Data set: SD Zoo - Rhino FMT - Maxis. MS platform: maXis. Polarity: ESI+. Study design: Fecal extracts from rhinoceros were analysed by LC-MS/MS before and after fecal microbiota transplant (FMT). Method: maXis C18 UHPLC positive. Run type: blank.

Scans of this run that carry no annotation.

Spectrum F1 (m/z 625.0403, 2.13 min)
477.989:4 540.006:12 558.018:4 622.029:100 623.031:19

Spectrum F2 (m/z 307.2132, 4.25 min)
97.990:5 119.000:6 120.978:3 121.014:50 122.011:6 131.000:5 137.009:59 138.011:11 139.010:6 140.980:4 141.042:3 147.031:3 153.004:35 154.010:4 155.020:60 156.021:10 157.006:6 159.009:4 171.015:100 172.018:14 173.019:11 175.000:9 175.032:3 189.025:7 199.119:4 205.111:6 223.117:10 239.113:5 261.110:3 265.081:4 305.134:4

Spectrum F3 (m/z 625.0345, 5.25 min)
477.990:5 540.007:12 558.017:4 622.029:100 623.031:19

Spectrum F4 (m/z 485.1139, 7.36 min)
123.043:11 123.084:4 139.074:6 141.055:4 153.022:3 164.082:5 171.021:4 175.026:3 179.070:13 181.084:10 193.082:4 195.104:7 197.081:9 209.078:7 211.095:4 223.092:6 225.044:4 235.132:11 237.111:13 249.114:4 267.129:6 279.120:5 283.115:3 295.151:3 296.154:6 301.064:5 307.145:3 311.145:5 483.256:11 483.300:3 485.114:100

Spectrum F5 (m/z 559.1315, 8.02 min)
123.042:9 124.046:3 137.058:3 151.072:2 179.066:3 183.066:2 195.101:6 197.081:5 209.082:3 211.095:3 223.065:2 237.111:6 238.114:3 239.093:4 251.120:4 253.111:3 255.122:5 269.134:2 271.118:2 277.137:3 293.140:2 295.151:3 299.059:2 301.065:3 301.214:2 309.133:2 311.149:5 313.159:2 329.161:3 351.180:3 353.195:3 357.069:4 367.209:4 427.229:3 557.295:5 559.132:100

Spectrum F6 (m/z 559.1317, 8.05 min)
123.043:9 137.058:5 138.064:2 139.075:2 149.060:2 177.091:2 179.067:2 179.106:2 181.086:2 183.066:2 193.085:2 195.100:4 197.078:6 209.086:2 225.074:2 227.040:2 237.111:5 251.091:1 251.123:2 263.130:2 267.119:2 283.044:2 283.122:2 285.018:2 287.006:2 295.154:3 299.066:2 300.059:2 311.148:4 313.154:1 355.071:2 357.071:2 369.192:3 427.230:2 557.290:4 559.131:100

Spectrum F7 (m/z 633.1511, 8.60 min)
123.042:6 137.060:2 179.106:2 181.084:3 182.087:1 193.083:2 197.081:2 209.077:2 211.094:2 223.069:3 225.046:2 225.072:2 226.951:2 235.132:2 237.111:3 239.095:2 251.125:2 253.109:1 255.127:2 271.117:2 291.159:2 295.158:2 299.061:1 301.063:2 311.146:2 327.142:2 329.160:5 341.158:1 355.061:2 356.070:2 357.065:2 358.079:1 369.191:2 411.202:2 631.463:2 633.149:100

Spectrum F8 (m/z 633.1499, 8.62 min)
123.043:3 137.057:2 177.092:1 179.070:1 181.084:4 195.100:2 197.079:3 211.091:1 223.063:2 225.055:2 237.110:2 239.091:1 239.127:1 253.109:2 253.137:1 255.120:2 269.138:1 287.006:2 293.169:1 295.156:1 300.062:2 301.060:2 311.148:2 313.159:1 327.139:1 327.175:1 329.159:3 330.163:2 351.184:1 355.069:2 356.072:3 357.070:4 359.031:1 359.068:2 631.339:2 633.150:100

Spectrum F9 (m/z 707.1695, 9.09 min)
123.042:3 137.058:2 181.082:1 197.082:2 209.077:1 211.095:2 216.926:1 221.079:2 223.093:1 235.133:2 237.108:2 255.125:1 279.123:2 285.004:1 295.149:2 307.157:2 311.149:1 327.180:1 329.157:2 351.180:2 357.068:1 360.028:2 363.185:2 367.174:2 369.183:1 373.121:1 381.195:1 385.193:1 387.207:1 393.188:1 403.189:2 407.204:2 515.257:1 705.376:2 705.532:1 707.168:100

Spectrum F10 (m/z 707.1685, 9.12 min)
97.066:1 123.042:2 124.052:1 137.058:2 164.083:1 179.068:1 181.083:2 184.890:1 195.099:2 197.077:1 223.067:1 223.091:1 237.110:1 251.127:1 253.111:1 255.122:1 271.117:1 283.115:1 291.121:1 295.157:1 299.079:1 301.063:1 325.160:1 329.155:1 351.181:1 355.068:1 356.067:1 357.070:2 360.031:1 367.177:1 369.188:1 372.106:1 409.219:1 430.092:1 705.357:1 707.169:100

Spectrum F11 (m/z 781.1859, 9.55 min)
121.064:2 123.045:5 132.987:2 137.061:2 181.086:3 183.064:3 195.103:2 197.079:2 209.079:2 211.095:3 223.095:2 226.951:2 237.109:5 251.127:2 255.121:3 256.120:2 265.106:1 279.119:2 285.015:1 295.120:2 295.152:2 311.146:2 325.164:2 353.159:2 355.070:3 356.071:4 357.076:3 359.025:2 365.191:2 367.176:2 369.187:3 381.186:4 397.185:2 403.194:2 779.395:2 781.187:100

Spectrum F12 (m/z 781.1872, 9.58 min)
123.044:2 137.059:2 179.068:1 181.087:1 197.080:2 211.097:1 216.923:1 221.119:1 224.066:1 225.046:2 237.108:2 251.125:1 253.141:2 255.126:1 263.160:1 293.139:1 295.155:2 299.069:2 300.062:2 301.058:2 329.162:1 351.179:2 355.064:2 356.074:2 357.072:2 363.181:1 365.156:1 365.194:1 369.190:1 373.097:1 397.188:1 409.219:2 431.087:2 459.224:1 779.395:2 781.187:100

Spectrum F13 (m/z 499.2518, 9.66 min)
121.063:15 123.043:90 137.058:45 139.075:13 163.075:14 165.052:21 179.068:40 179.108:21 181.085:100 193.087:33 195.062:14 195.100:56 197.079:45 209.079:31 223.094:16 235.133:28 237.111:99 238.113:18 239.090:24 239.125:13 251.125:26 253.105:19 253.142:16 255.122:26 267.122:15 283.114:15 293.136:13 293.173:15 295.151:46 309.165:25 311.150:33 325.169:15 369.187:22 497.236:17 497.271:32 499.251:28

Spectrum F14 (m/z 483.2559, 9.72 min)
123.043:73 132.987:12 137.059:45 164.081:13 177.090:21 179.069:37 179.103:23 181.083:36 183.066:13 193.084:38 195.100:61 196.105:14 197.081:17 205.086:15 209.078:30 209.115:16 219.102:15 223.091:18 235.133:14 237.111:100 238.116:24 239.092:13 249.112:14 251.126:46 253.143:21 293.139:22 295.153:65 296.154:19 309.167:12 311.147:13 351.179:23 353.194:23 423.233:13 481.248:28 481.281:30 483.249:34

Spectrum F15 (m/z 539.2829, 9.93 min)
123.043:76 137.058:37 139.077:19 165.054:16 177.090:31 179.069:28 179.103:17 181.085:71 193.085:34 195.100:52 197.079:28 209.078:22 211.092:20 221.117:15 223.094:16 235.132:31 237.110:100 237.146:16 239.126:16 251.125:29 253.105:21 277.144:22 282.282:33 283.117:23 293.133:23 293.169:21 295.151:79 307.154:21 309.169:21 323.145:15 351.178:19 353.197:21 409.215:23 411.241:16 537.265:37 537.298:34

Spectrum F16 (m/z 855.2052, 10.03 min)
123.044:7 137.057:5 177.090:6 181.084:6 183.065:4 195.099:4 197.079:9 211.096:6 216.925:5 221.111:4 223.069:4 226.951:6 237.110:12 251.130:6 253.101:7 267.121:5 295.149:6 311.146:8 329.162:5 351.220:4 355.070:5 356.067:4 357.068:5 361.028:4 383.202:4 385.181:4 399.200:5 409.219:4 411.199:4 425.218:9 427.229:5 453.203:4 467.225:4 499.247:5 853.473:11 855.205:100

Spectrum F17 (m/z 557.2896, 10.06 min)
90.979:32 121.065:21 123.043:100 137.060:64 139.076:27 158.965:25 163.075:25 177.090:30 179.069:27 179.104:22 181.084:99 193.086:45 195.101:72 197.082:53 209.080:50 211.095:36 223.094:26 235.131:34 237.111:93 251.128:36 253.106:25 253.141:37 255.123:23 279.121:23 279.155:23 293.139:24 295.154:78 296.155:25 309.132:21 309.171:39 311.148:69 351.180:32 367.205:26 369.189:32 555.289:50 557.295:42

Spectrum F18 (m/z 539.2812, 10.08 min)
123.042:69 137.058:19 163.074:20 177.089:19 179.068:23 181.085:64 193.083:32 195.100:54 197.079:18 209.079:36 211.093:18 223.096:22 235.133:35 237.110:100 239.090:13 251.126:39 253.142:17 267.122:20 277.142:17 282.280:29 293.137:20 293.169:17 295.154:50 297.135:19 307.150:15 309.167:19 323.149:17 349.160:13 349.201:14 351.178:17 353.194:13 407.202:14 411.236:13 537.263:26 537.306:14 539.287:18

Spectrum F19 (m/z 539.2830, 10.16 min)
123.042:100 137.058:28 163.075:20 177.087:24 179.071:17 181.084:79 182.089:16 193.084:37 195.102:52 197.080:23 200.956:17 209.079:29 221.117:23 223.096:34 235.093:16 235.132:39 237.110:77 251.086:18 251.128:30 269.137:17 277.139:18 282.281:23 293.138:34 293.174:25 295.116:21 295.154:78 307.153:24 311.147:28 323.151:17 337.162:17 351.177:31 353.193:29 409.222:23 537.262:31 537.305:29 539.280:36

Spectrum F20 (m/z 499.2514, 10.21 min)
121.065:19 123.043:100 137.058:54 139.075:17 158.964:36 165.052:17 177.089:26 179.068:39 181.084:73 183.063:22 193.086:22 195.099:79 197.081:32 209.080:28 221.114:21 223.096:32 226.953:19 235.130:26 237.111:92 237.149:14 238.114:20 249.110:14 251.126:29 253.107:32 253.142:18 255.119:38 267.119:31 295.154:58 307.152:15 309.166:37 311.150:29 325.165:15 369.191:16 497.239:17 497.272:32 499.246:24

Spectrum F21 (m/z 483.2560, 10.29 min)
121.064:27 123.043:72 137.059:25 177.090:30 179.069:31 179.107:19 181.085:59 193.085:34 195.101:65 197.079:22 209.079:33 221.115:25 223.096:31 235.131:30 237.110:100 238.114:31 239.088:14 251.124:35 253.106:21 253.141:21 255.119:14 265.108:15 267.121:18 277.144:14 279.118:19 293.137:21 293.175:23 295.151:90 296.157:15 309.132:15 309.167:17 335.181:13 351.178:16 353.196:18 481.257:33 483.255:46

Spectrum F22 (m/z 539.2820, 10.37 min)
90.978:16 123.043:100 137.057:18 163.072:18 177.091:15 179.069:27 179.104:24 181.085:51 193.085:40 195.101:46 197.080:24 200.953:20 209.079:20 209.117:19 221.117:20 223.095:21 235.130:22 237.111:97 239.090:15 239.125:17 251.125:38 267.121:21 277.144:16 282.279:24 293.136:32 293.174:25 295.151:56 307.150:17 309.169:18 311.149:16 337.166:16 351.181:27 353.193:23 409.216:15 537.264:20 539.277:32

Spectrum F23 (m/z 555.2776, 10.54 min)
90.978:19 121.064:20 123.043:94 132.988:25 137.057:33 139.073:21 158.966:44 165.053:29 177.089:22 179.068:34 181.084:64 193.084:40 195.100:60 197.077:40 209.079:38 216.923:23 223.094:26 226.951:36 235.131:36 237.111:100 239.089:23 251.127:52 253.104:19 253.143:25 255.120:30 267.119:28 269.137:37 293.171:22 295.153:66 296.155:19 311.146:41 351.177:26 369.188:23 553.256:36 553.301:33 555.274:23

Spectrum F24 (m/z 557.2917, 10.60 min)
121.064:26 123.042:100 137.059:34 158.966:42 165.054:24 177.092:32 179.071:40 181.085:100 183.065:24 193.085:34 195.100:40 197.080:64 209.080:31 216.922:29 221.116:27 223.095:40 226.952:40 237.112:92 239.124:31 251.127:33 253.106:37 253.143:26 255.122:27 267.119:32 277.146:20 293.138:29 295.152:85 309.165:30 311.150:41 313.161:28 351.181:33 367.212:30 425.222:21 427.229:20 555.278:30 557.292:47

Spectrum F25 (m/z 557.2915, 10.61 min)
90.977:23 123.042:90 137.058:37 158.965:37 163.073:19 177.090:19 179.071:28 179.106:26 181.083:72 183.064:19 193.083:55 195.100:56 197.080:46 209.079:22 221.113:24 226.954:30 235.130:27 237.110:100 239.127:27 251.127:33 253.106:18 253.141:28 255.117:22 267.122:27 277.137:18 283.119:22 295.152:60 311.146:48 351.178:27 353.196:21 365.196:24 367.175:19 367.212:23 369.188:28 555.307:31 557.293:33

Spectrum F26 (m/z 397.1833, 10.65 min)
121.065:12 123.042:55 132.990:10 137.057:22 158.964:11 163.075:11 165.053:11 177.091:21 179.067:27 179.105:17 181.084:22 183.064:25 191.032:10 191.067:13 193.085:30 195.099:11 197.078:12 205.087:11 207.099:22 209.079:100 211.098:14 223.096:36 235.127:10 237.111:50 249.107:16 251.090:11 251.125:25 253.135:9 267.122:27 311.148:11 337.166:11 339.137:10 394.350:9 395.173:12 395.207:27 395.240:24

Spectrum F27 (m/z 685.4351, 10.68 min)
123.043:6 137.060:4 158.965:3 179.068:2 181.085:3 183.064:2 193.082:2 195.099:5 197.080:2 209.080:3 211.092:3 223.095:2 226.952:4 235.131:2 237.109:7 239.091:2 251.127:3 253.105:2 253.143:2 255.119:4 267.118:3 269.133:3 293.133:2 295.153:7 311.146:3 323.149:4 325.163:2 329.157:5 341.156:4 351.178:2 367.175:3 369.186:3 381.186:4 383.205:2 385.185:4 685.435:100

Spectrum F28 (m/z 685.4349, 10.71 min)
123.043:4 137.058:2 158.965:1 175.034:1 179.064:1 181.084:2 193.084:1 195.101:1 197.079:3 211.096:1 223.093:2 226.952:2 235.129:1 237.110:3 239.125:1 249.110:1 251.122:1 253.107:1 253.141:1 255.120:3 267.121:1 281.138:1 295.153:2 311.149:2 313.165:1 323.147:1 325.162:1 329.154:1 339.176:1 367.168:1 369.186:1 381.192:2 383.203:1 385.184:1 683.364:1 685.435:100

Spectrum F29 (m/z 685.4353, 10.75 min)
121.064:1 123.044:3 137.059:2 165.053:1 179.067:1 181.083:2 183.066:1 193.082:1 195.099:1 197.077:1 209.080:1 211.095:1 223.094:1 226.952:1 237.111:1 251.129:1 253.105:1 255.121:1 267.117:1 295.152:2 309.132:1 311.150:1 323.146:1 325.163:1 327.142:1 329.157:1 341.158:1 351.178:1 367.174:1 369.189:3 381.187:1 383.207:1 385.182:2 399.195:1 683.435:1 685.436:100

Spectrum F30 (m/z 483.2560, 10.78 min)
123.043:54 137.058:19 151.076:13 163.076:20 165.054:13 177.088:19 179.069:51 179.105:14 181.084:32 183.062:13 193.086:28 195.101:46 197.079:28 209.081:29 209.115:22 221.114:11 223.095:29 235.131:28 237.111:100 238.115:16 239.123:11 251.127:23 255.119:20 291.156:14 293.139:15 293.171:16 295.152:78 309.133:12 311.146:11 323.147:11 325.165:12 335.181:11 351.178:14 353.193:12 481.249:27 483.258:37

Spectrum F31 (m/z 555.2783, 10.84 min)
123.043:96 137.058:30 158.965:41 177.089:22 179.069:43 179.105:25 181.084:57 193.087:43 195.101:70 197.078:57 209.081:29 211.097:23 221.117:25 223.094:35 226.951:40 235.130:26 237.111:100 251.125:74 253.107:27 253.140:23 255.119:26 267.122:35 277.145:23 279.158:23 293.132:30 295.152:57 307.152:28 309.134:24 309.168:28 311.148:35 351.179:22 365.193:22 367.170:22 369.188:26 553.297:47 555.281:23

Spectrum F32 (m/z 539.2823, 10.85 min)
123.043:51 137.059:23 177.089:20 179.069:23 179.102:14 181.084:53 193.083:34 195.100:47 197.079:23 205.080:15 209.079:28 211.094:18 219.101:14 221.116:14 223.096:19 235.131:25 237.111:100 238.114:14 251.127:27 255.120:22 267.123:14 277.144:26 282.281:31 293.138:21 293.172:21 295.153:63 311.146:22 335.183:16 351.177:28 353.194:31 365.193:16 369.191:18 409.219:23 411.232:15 537.267:29 537.297:24

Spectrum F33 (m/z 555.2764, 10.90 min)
123.043:84 132.988:22 137.058:48 158.964:47 163.074:27 177.089:28 179.069:44 179.104:24 181.086:67 193.083:45 195.099:74 197.080:41 209.079:32 211.095:21 216.924:31 221.116:21 223.095:30 226.951:26 235.132:38 237.110:100 238.112:25 239.125:23 251.127:55 253.104:33 253.141:23 255.121:37 267.120:30 277.141:26 283.116:23 293.136:33 295.153:95 307.154:32 309.166:35 311.147:47 351.176:26 553.294:41

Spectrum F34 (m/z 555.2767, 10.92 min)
123.043:100 137.058:29 158.965:56 163.074:32 177.089:25 179.068:38 181.086:59 193.084:37 195.101:59 197.077:29 209.080:41 216.923:23 223.095:29 226.954:33 235.129:33 237.110:88 239.091:18 249.110:20 251.126:55 253.108:24 253.140:21 267.124:28 269.138:22 279.121:27 293.134:20 295.154:61 297.163:19 307.151:20 309.134:25 309.171:27 311.145:54 351.178:26 369.187:28 553.267:27 553.296:26 555.283:35

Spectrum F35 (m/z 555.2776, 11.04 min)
121.064:19 123.042:76 137.056:37 158.964:24 163.075:18 177.090:17 179.070:30 181.085:67 193.084:39 195.101:47 197.079:37 209.079:37 211.095:18 221.115:20 223.093:20 226.953:17 235.132:20 237.110:100 239.126:17 249.110:17 251.126:47 253.105:23 255.120:25 265.104:15 267.120:25 293.138:21 295.150:44 307.151:19 309.167:25 311.149:38 323.149:17 325.168:15 351.181:19 367.210:16 369.188:18 553.295:27

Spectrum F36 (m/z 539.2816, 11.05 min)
121.064:5 123.042:17 137.058:5 165.052:4 179.069:7 179.104:5 181.085:16 193.085:10 195.099:11 197.081:4 200.954:7 209.078:5 209.116:3 221.115:4 223.094:6 235.132:6 237.110:26 251.126:7 253.107:4 255.121:5 265.106:6 267.123:4 277.140:6 281.295:18 282.280:100 283.284:24 293.136:7 295.151:21 299.307:19 300.312:5 307.151:4 351.179:5 353.194:5 537.263:5 537.300:8 539.282:9

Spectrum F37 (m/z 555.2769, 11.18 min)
123.042:91 137.059:50 158.964:31 165.055:23 177.092:21 179.068:35 181.085:94 193.086:42 195.101:63 197.079:63 209.080:48 211.095:26 223.095:27 226.952:22 235.131:33 237.110:100 239.090:26 251.093:19 251.127:39 253.104:21 253.139:23 255.120:27 265.103:21 267.120:34 293.134:21 295.151:72 296.156:21 309.133:24 309.167:33 311.148:45 351.177:25 369.188:27 425.212:22 552.632:21 553.295:35 555.281:28

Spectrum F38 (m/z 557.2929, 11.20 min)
90.979:17 123.042:100 137.057:30 158.964:26 165.052:17 179.069:38 181.084:73 193.083:25 195.101:89 197.080:46 209.081:17 211.095:20 221.113:22 223.095:28 226.951:21 235.130:31 237.109:76 238.112:16 239.123:26 251.126:32 253.107:34 253.143:22 255.120:33 279.155:20 283.119:21 293.139:20 295.154:62 307.155:19 309.132:21 309.169:32 311.147:38 351.176:19 369.189:28 425.212:20 555.273:36 557.288:21

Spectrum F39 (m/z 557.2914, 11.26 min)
123.043:100 132.989:21 137.058:31 139.073:21 158.966:30 177.088:27 179.070:41 179.104:27 181.086:74 193.088:38 195.101:50 197.079:48 209.080:42 211.095:24 223.096:30 226.953:49 235.128:34 237.110:97 239.126:24 251.093:24 251.128:42 253.107:28 253.143:25 255.121:42 267.121:22 293.142:26 295.153:80 309.166:25 311.148:45 323.148:24 351.180:29 367.169:24 367.208:23 369.191:24 555.294:31 557.290:47

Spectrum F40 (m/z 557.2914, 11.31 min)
123.043:96 137.057:45 158.966:30 165.052:17 177.089:24 179.069:25 179.105:19 181.086:55 183.065:20 193.084:27 195.100:50 197.080:54 209.078:24 211.095:18 221.115:18 223.097:24 226.953:39 235.131:25 237.111:100 239.124:23 251.128:36 253.107:24 253.142:30 255.122:25 267.118:21 269.135:18 293.135:25 293.173:21 295.151:57 309.168:28 311.148:27 323.148:25 353.195:24 367.207:17 555.278:35 557.288:41
